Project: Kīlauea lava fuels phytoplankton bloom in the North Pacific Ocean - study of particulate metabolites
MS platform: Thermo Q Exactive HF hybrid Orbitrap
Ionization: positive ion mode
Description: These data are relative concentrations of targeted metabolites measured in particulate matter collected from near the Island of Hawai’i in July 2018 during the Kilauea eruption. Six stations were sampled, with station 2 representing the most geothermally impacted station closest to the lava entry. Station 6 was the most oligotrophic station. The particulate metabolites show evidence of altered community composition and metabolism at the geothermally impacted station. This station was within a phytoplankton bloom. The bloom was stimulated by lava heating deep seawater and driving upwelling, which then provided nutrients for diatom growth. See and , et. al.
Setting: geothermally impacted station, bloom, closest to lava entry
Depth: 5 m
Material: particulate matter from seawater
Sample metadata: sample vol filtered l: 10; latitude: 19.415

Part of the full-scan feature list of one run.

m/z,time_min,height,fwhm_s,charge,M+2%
190.0499,10.72,6.7e4,9,-,-
102.0917,10.73,8.5e4,9,-,-
196.0169,10.75,8.6e5,465,-,-
123.0406,10.76,8.4e5,28,-,-
475.2975,10.76,8.4e4,3,1,-
95.5460,10.76,4.2e4,13,-,-
156.9907,10.78,1.3e5,5,-,-
102.0917,10.78,8.7e4,3,-,-
129.5551,10.78,8.4e4,33,-,-
209.0768,10.78,7.6e4,12,-,-
129.0405,10.78,5.8e4,169,-,-
102.0411,10.78,7.6e4,10,-,-
275.2582,10.78,6.8e4,3,-,-
144.9946,10.78,4.7e4,5,-,-
188.5634,10.79,1.4e5,3,-,-
123.0406,10.83,8.1e5,7,-,-
102.0917,10.84,9.4e4,2,-,-
108.0232,10.84,5.6e4,25,-,-
209.0768,10.84,1.1e5,9,-,-
274.0897,10.84,4.4e4,8,-,-
188.5635,10.85,2.2e5,5,-,-
124.0414,10.85,1.1e5,14,-,-
187.1264,10.86,5.9e4,18,-,-
222.6098,10.87,5.9e4,17,-,-
195.0317,10.87,5.1e4,272,-,-
196.5498,10.87,4.3e4,11,-,-
95.0496,10.87,1.5e5,17,-,-
319.9368,10.87,4.9e4,61,-,-
197.0202,10.89,6.2e4,30,-,-
111.5221,10.89,4.4e4,3,-,-
111.0206,10.89,4.6e5,4,-,-
326.8401,10.89,1.1e5,283,-,-
169.0088,10.90,6.4e4,27,-,-
215.9800,10.90,2.6e5,279,1,-
214.9863,10.90,6.4e4,271,-,-
228.2323,10.92,8.0e4,9,-,-
156.9907,10.92,1.4e5,3,-,-
102.0917,10.92,9.2e4,7,-,-
102.0414,10.92,8.0e4,10,-,-
292.9593,10.92,5.8e4,194,-,-
122.5564,10.92,5.3e4,9,-,-
144.9943,10.92,5.0e4,9,-,-
232.1697,10.93,6.6e4,3,-,-
111.5380,10.93,5.0e4,12,-,-
101.7687,10.95,3.8e4,13,-,-
123.0406,10.96,8.3e5,25,-,-
91.0548,10.96,6.3e5,3,1,-
335.1255,10.96,2.4e5,3,1,-
156.9907,10.96,1.4e5,4,-,-
102.0274,10.96,7.9e4,11,-,-
343.0966,10.96,6.0e4,3,-,-
121.0287,10.96,5.8e4,3,-,-
122.5384,10.96,4.7e4,8,-,-
330.1700,10.96,3.9e4,3,-,-
358.2014,10.96,2.0e5,4,1,-
397.0961,10.96,4.8e4,3,-,-
217.0754,10.96,3.9e4,3,-,-
190.0499,10.97,2.1e5,4,1,-
205.0861,10.97,2.0e5,3,1,-
351.0994,10.97,4.2e4,2,-,-
102.0917,10.98,9.4e4,2,-,-
438.3791,10.98,3.8e4,4,-,-
181.0415,10.98,4.2e4,11,-,-
111.5216,10.99,3.9e4,7,-,-
95.0496,10.99,1.3e5,5,-,-
394.3529,10.99,4.3e4,4,-,-
355.2820,11.00,4.7e4,5,-,-
123.5506,11.00,9.6e4,286,-,-
209.0767,11.00,6.8e4,3,-,-
103.9559,11.01,2.2e5,29,-,-
188.5634,11.01,1.7e5,4,-,-
111.5380,11.01,4.8e4,3,-,-
350.3266,11.01,4.8e4,5,-,-
111.0206,11.01,4.3e5,16,-,-
519.2198,11.02,6.9e4,5,1,-
156.9906,11.03,1.3e5,4,-,-
554.2568,11.03,5.2e4,7,-,-
131.5336,11.04,2.8e5,21,-,-
102.0418,11.04,7.0e4,4,-,-
122.5580,11.04,4.3e4,13,-,-
144.9954,11.04,4.2e4,6,-,-
124.0413,11.05,1.1e5,8,-,-
102.0917,11.05,8.9e4,4,-,-
102.0274,11.05,6.4e4,2,-,-
222.6110,11.05,5.1e4,3,-,-
111.5380,11.06,4.1e4,5,-,-
330.3367,11.07,1.3e5,3,1,-
188.5634,11.07,1.6e5,8,-,-
209.0767,11.07,6.3e4,7,-,-
102.0917,11.08,8.8e4,2,-,-
131.0351,11.09,3.7e4,24,-,-
102.0417,11.11,6.9e4,2,-,-
122.5575,11.11,4.6e4,3,-,-
102.0917,11.11,9.9e4,5,-,-
102.0270,11.11,5.6e4,4,-,-
156.9906,11.12,1.4e5,5,-,-
199.9880,11.13,4.8e5,5,-,-
111.5221,11.15,4.7e4,12,-,-
111.5379,11.15,4.1e4,5,-,-
304.6904,11.15,3.8e4,16,-,-
105.0451,11.16,9.3e4,117,-,-
103.0331,11.19,1.3e5,2,-,-
124.0413,11.19,9.4e4,11,-,-
188.5634,11.20,1.5e5,2,-,-
102.0275,11.20,6.4e4,6,-,-
111.5221,11.20,5.0e4,4,-,-
111.0206,11.21,4.0e5,7,-,-
102.0411,11.22,7.5e4,7,-,-
144.9942,11.22,4.7e4,3,-,-
311.9049,11.23,4.6e4,132,-,-
328.8371,11.24,6.1e4,181,-,-
299.2582,11.25,6.8e4,7,1,-
102.0917,11.26,6.5e4,2,-,-
111.5217,11.26,3.9e4,2,-,-
156.9907,11.26,1.3e5,7,-,-
102.0412,11.28,8.2e4,2,-,-
188.5635,11.28,1.2e5,5,-,-
188.5634,11.30,1.2e5,2,-,-
307.9109,11.30,1.1e5,342,-,-
103.9559,11.31,2.2e5,7,-,-
111.5221,11.31,4.3e4,3,-,-
123.0459,11.32,3.0e5,392,-,-
199.9880,11.33,5.0e5,11,-,-
228.9332,11.33,5.9e4,2,-,-
197.0202,11.33,5.8e4,15,-,-
452.3948,11.33,4.8e4,4,-,-
156.9907,11.33,1.5e5,12,-,-
303.8838,11.33,7.0e4,2,-,-
102.0414,11.33,6.7e4,3,-,-
122.5568,11.33,4.1e4,3,-,-
188.5634,11.34,1.3e5,2,-,-
209.0768,11.34,7.4e4,13,-,-
102.0917,11.35,1.0e5,8,-,-
131.0351,11.35,4.4e4,4,-,-
111.5379,11.35,4.2e4,3,-,-
95.0496,11.36,1.2e5,10,-,-
391.3419,11.36,8.8e4,4,1,-
413.3239,11.36,5.1e4,4,-,-
103.9559,11.36,2.2e5,9,-,-
408.3686,11.37,1.0e5,5,1,-
201.1499,11.37,3.9e4,14,-,-
123.0406,11.37,7.2e5,2,1,-
199.9881,11.37,5.9e5,5,-,-
303.8838,11.37,1.8e5,2,-,-
123.5453,11.37,1.3e5,160,-,-
170.4693,11.37,9.9e4,2,-,-
494.8120,11.37,8.0e4,5,-,-
535.8388,11.37,7.9e4,3,-,-
102.0267,11.37,7.4e4,11,-,-
190.9826,11.37,6.9e4,2,-,-
144.9707,11.37,4.9e4,4,-,-
122.5384,11.37,4.6e4,4,-,-
188.5635,11.38,1.6e5,3,-,-
197.0202,11.38,5.7e4,4,-,-
364.3423,11.38,6.7e4,4,-,-
201.0110,11.38,5.4e4,184,-,-
369.2978,11.39,6.5e4,5,-,-
222.6103,11.39,5.6e4,5,-,-
111.5221,11.40,4.7e4,11,-,-
209.0768,11.40,7.6e4,4,-,-
188.5635,11.41,1.4e5,2,-,-
124.0414,11.42,1.0e5,7,-,-
102.0411,11.42,6.9e4,7,-,-
122.5564,11.42,4.8e4,5,-,-
144.9934,11.42,4.7e4,4,-,-
111.0206,11.43,5.1e5,12,-,-
531.8442,11.43,3.8e4,4,-,-
102.0917,11.43,9.1e4,4,-,-
125.0455,11.44,5.5e4,14,-,-
222.6081,11.44,5.3e4,11,-,-
199.9880,11.44,4.6e5,3,-,-
209.0766,11.45,6.1e4,1,-,-
122.5580,11.46,4.7e4,8,-,-
222.6095,11.47,5.7e4,6,-,-
197.0201,11.47,5.0e4,6,-,-
369.1250,11.47,4.3e4,3,-,-
209.0768,11.48,7.7e4,12,-,-
111.5379,11.48,4.6e4,2,-,-
156.9906,11.48,1.3e5,2,-,-
105.0451,11.48,9.9e4,34,-,-
103.9559,11.49,2.2e5,4,-,-
336.8688,11.49,3.9e4,103,-,-
246.6592,11.50,1.7e5,4,-,-
199.0140,11.50,1.6e5,412,-,-
331.2843,11.51,1.4e5,3,1,-
226.1458,11.51,1.1e5,3,2,-
313.2737,11.51,7.1e4,3,-,-
415.2367,11.51,6.8e4,3,-,-
218.1571,11.51,5.0e4,13,-,-
102.0917,11.51,8.9e4,4,-,-
247.1610,11.51,3.9e4,3,-,-
222.6108,11.52,4.8e4,2,-,-
111.5218,11.52,4.1e4,2,-,-
122.5575,11.52,3.9e4,3,-,-
156.9906,11.53,1.2e5,3,-,-
199.9881,11.54,4.4e5,4,-,-
188.5634,11.54,1.5e5,5,-,-
449.3840,11.55,4.6e4,4,-,-
95.0496,11.55,9.6e4,5,-,-
197.0202,11.56,5.3e4,30,-,-
103.9559,11.56,2.2e5,14,-,-
124.0414,11.56,9.2e4,5,-,-
102.0272,11.56,5.6e4,8,-,-
111.5214,11.56,3.9e4,6,-,-
222.6107,11.58,5.0e4,3,-,-
199.9880,11.59,4.4e5,2,-,-
111.5381,11.60,4.1e4,5,-,-
130.5218,11.60,1.1e5,284,-,-
95.0496,11.61,8.9e4,6,-,-
156.9907,11.62,1.2e5,2,-,-
188.5635,11.62,1.2e5,3,-,-
102.0917,11.62,8.8e4,3,-,-
324.3263,11.64,5.0e4,4,-,-
102.0412,11.65,5.6e4,3,-,-
122.5573,11.65,4.0e4,4,-,-
111.0206,11.66,4.5e5,8,-,-
123.0406,11.66,8.4e5,44,1,-
199.9881,11.66,5.3e5,6,1,-
156.9907,11.66,2.6e5,4,-,-
181.0145,11.66,1.6e5,16,-,-
141.9836,11.66,6.9e4,9,-,-
494.8120,11.66,6.4e4,4,-,-
207.0176,11.66,5.2e4,5,-,-
183.0100,11.66,4.3e4,42,-,-
188.5634,11.67,1.2e5,8,-,-
303.8839,11.67,9.7e4,3,-,-
228.9332,11.67,6.9e4,4,-,-
535.8387,11.67,6.6e4,4,-,-
95.0496,11.68,8.4e4,12,-,-
102.0917,11.69,9.6e4,8,-,-
184.9857,11.69,3.8e4,9,-,-
256.2635,11.71,2.7e5,4,1,-
199.9881,11.72,4.7e5,4,-,-
284.2948,11.72,4.0e4,3,-,-
102.0266,11.73,6.3e4,10,-,-
209.9873,11.74,2.3e5,421,-,-
215.9800,11.74,2.7e5,63,1,-
156.9907,11.74,1.2e5,4,-,-
102.0415,11.74,6.2e4,7,-,-
144.9947,11.74,4.2e4,5,-,-
122.5569,11.74,3.9e4,5,-,-
170.4694,11.77,6.9e4,2,-,-
251.0469,11.77,6.0e4,3,-,-
524.4526,11.77,4.8e4,5,-,-
190.9824,11.77,4.5e4,2,-,-
213.9830,11.78,8.3e5,479,-,-
111.0206,11.78,5.7e5,8,-,-
131.5336,11.78,4.5e5,242,-,-
476.2795,11.78,3.3e5,6,-,-
132.5313,11.78,1.9e5,108,-,-
441.2423,11.78,1.8e5,7,1,-
303.8839,11.78,1.3e5,2,-,-
228.9332,11.78,9.1e4,1,-,-
494.8120,11.78,8.4e4,2,-,-
535.8388,11.78,8.0e4,2,-,-
146.5186,11.78,4.0e4,3,-,-
459.2527,11.79,5.5e4,6,-,-
504.3108,11.79,5.0e4,6,-,-
507.4260,11.79,4.8e4,4,-,-
102.0917,11.79,9.4e4,7,-,-
477.2822,11.80,7.2e4,6,-,-
481.2348,11.80,6.0e4,6,-,-
478.2759,11.80,4.0e4,5,-,-
126.5423,11.80,5.3e4,9,-,-
102.0276,11.81,5.7e4,3,-,-
102.0421,11.81,5.6e4,6,-,-
222.6095,11.82,5.2e4,5,-,-
144.9686,11.85,4.7e4,7,-,-
111.5380,11.85,4.6e4,4,-,-
200.0077,11.85,7.4e5,453,-,-
199.9880,11.85,4.3e5,2,-,-
124.0413,11.85,8.4e4,11,-,-
102.0274,11.85,7.1e4,11,-,-
122.5386,11.85,4.5e4,10,-,-
172.9564,11.87,4.2e5,162,1,-
358.3681,11.87,7.2e4,3,-,-
122.5573,11.87,5.0e4,5,-,-
111.0206,11.88,4.7e5,4,-,-
199.9881,11.89,4.2e5,2,-,-
535.8387,11.89,8.9e4,2,-,-
409.3138,11.91,4.2e4,4,-,-
131.0351,11.91,3.8e4,6,-,-
420.3322,11.91,7.0e5,3,1,3
171.1380,11.91,3.1e5,3,1,-
403.3056,11.91,2.3e5,3,1,-
111.5223,11.91,4.7e4,25,-,-
448.3635,11.91,4.4e4,4,-,-
340.3212,11.92,8.3e4,3,1,-
282.2792,11.95,2.5e5,3,1,-
124.0413,11.95,9.9e4,5,-,-
342.8124,11.95,5.3e4,255,-,-
103.9559,11.96,2.3e5,19,-,-
199.9880,11.96,6.2e5,5,1,6
111.0206,11.96,4.9e5,6,-,-
303.8838,11.96,1.8e5,3,-,-
170.4693,11.96,1.4e5,2,-,-
228.9331,11.96,1.4e5,3,-,-
494.8119,11.96,1.2e5,4,-,-
190.9826,11.96,8.1e4,3,-,-
541.7951,11.96,7.8e4,2,-,-
531.8443,11.96,5.9e4,3,-,-
508.8281,11.96,5.1e4,3,-,-
490.8175,11.96,4.0e4,3,-,-
535.8386,11.97,1.2e5,4,-,-
188.5634,11.97,1.2e5,12,-,-
171.0999,11.97,3.8e4,6,-,-
156.9907,11.98,1.5e5,26,-,-
95.0496,11.98,9.1e4,21,-,-
102.0411,11.98,7.1e4,13,-,-
144.9938,11.98,4.8e4,5,-,-
122.5562,11.98,4.6e4,7,-,-
582.4940,11.99,4.6e4,5,-,-
102.0917,11.99,1.0e5,11,-,-
94.5460,12.00,2.3e5,374,-,-
222.6101,12.00,5.2e4,12,-,-
188.5634,12.02,1.3e5,2,-,-
124.0412,12.02,9.4e4,3,-,-
94.5472,12.05,1.6e5,361,-,-
188.5634,12.05,1.2e5,2,-,-
222.6097,12.05,5.2e4,6,-,-
291.9334,12.05,4.3e4,38,-,-
111.0206,12.06,4.3e5,3,-,-
102.0271,12.06,7.3e4,5,-,-
144.9707,12.06,5.2e4,2,-,-
122.5385,12.06,4.9e4,7,-,-
124.0413,12.06,8.7e4,7,-,-
143.5622,12.06,4.5e4,37,-,-
181.0478,12.07,1.4e5,107,-,-
102.0917,12.08,1.0e5,5,-,-
105.0451,12.09,1.1e5,45,-,-
102.0411,12.09,5.6e4,5,-,-
228.9332,12.10,7.8e4,4,-,-
170.4693,12.10,6.2e4,4,-,-
199.9881,12.11,4.9e5,5,-,-
111.0206,12.11,4.4e5,6,-,-
535.8388,12.11,2.0e5,3,-,-
494.8120,12.11,1.7e5,2,-,-
188.5635,12.11,1.3e5,5,-,-
541.7954,12.11,1.2e5,3,-,-
531.8443,12.11,9.1e4,2,-,-
190.9826,12.11,8.2e4,2,-,-
508.8283,12.11,6.0e4,3,-,-
490.8177,12.11,5.4e4,3,-,-
260.6749,12.12,2.6e5,3,2,-
359.3158,12.12,2.6e5,3,1,-
240.1615,12.12,1.6e5,3,2,-
341.3052,12.12,1.2e5,3,1,-
443.2683,12.12,7.9e4,3,1,-
486.2429,12.13,4.3e4,3,-,-
376.3424,12.13,3.9e4,2,-,-
111.5380,12.14,4.1e4,4,-,-
103.9559,12.15,2.3e5,12,-,-
123.0406,12.16,7.1e5,43,-,-
111.5222,12.16,4.9e4,13,-,-
188.5635,12.16,9.1e4,2,-,-
102.0412,12.16,6.9e4,4,-,-
144.9954,12.16,5.4e4,5,-,-
122.5564,12.16,4.3e4,3,-,-
124.0413,12.18,9.3e4,5,-,-
197.0202,12.19,4.9e4,12,-,-
188.5635,12.20,9.7e4,5,-,-
111.0206,12.20,3.8e5,4,-,-
102.0275,12.21,5.7e4,6,-,-
199.9881,12.23,4.1e5,4,-,-
102.0917,12.23,9.0e4,3,-,-
428.3374,12.23,5.9e4,5,-,-
111.0206,12.24,3.9e5,3,-,-
102.0417,12.25,6.3e4,2,-,-
144.9957,12.25,4.9e4,6,-,-
122.5578,12.25,4.3e4,6,-,-
111.5379,12.27,3.7e4,4,-,-
271.2745,12.28,7.7e5,3,1,-
124.0414,12.28,7.7e4,7,-,-
197.0202,12.28,5.0e4,6,-,-
199.9881,12.29,4.1e5,1,-,-
111.0920,12.29,4.6e4,2,-,-
144.9708,12.30,4.9e4,4,-,-
122.5386,12.30,4.0e4,4,-,-
209.0768,12.31,4.9e4,6,-,-
131.0351,12.31,4.5e4,24,-,-
103.9559,12.33,2.2e5,7,-,-
199.9881,12.34,5.3e5,4,1,-
535.8387,12.34,1.5e5,4,-,-
303.8838,12.34,1.5e5,3,-,-
156.9907,12.34,1.4e5,41,-,-
494.8120,12.34,1.4e5,3,-,-
228.9332,12.34,1.1e5,3,-,-
170.4693,12.34,9.3e4,3,-,-
190.9827,12.34,7.0e4,3,-,-
541.7951,12.34,5.6e4,2,-,-
111.5380,12.34,4.0e4,9,-,-
111.5222,12.34,4.7e4,7,-,-
102.0415,12.35,5.2e4,9,-,-
111.0206,12.36,5.2e5,7,-,-
91.0296,12.36,1.3e5,193,-,-
215.9833,12.36,7.0e4,249,-,-
197.0202,12.36,5.0e4,5,-,-
102.0917,12.36,9.4e4,11,-,-
284.2949,12.38,2.5e5,3,1,-
169.0088,12.39,4.8e4,59,-,-
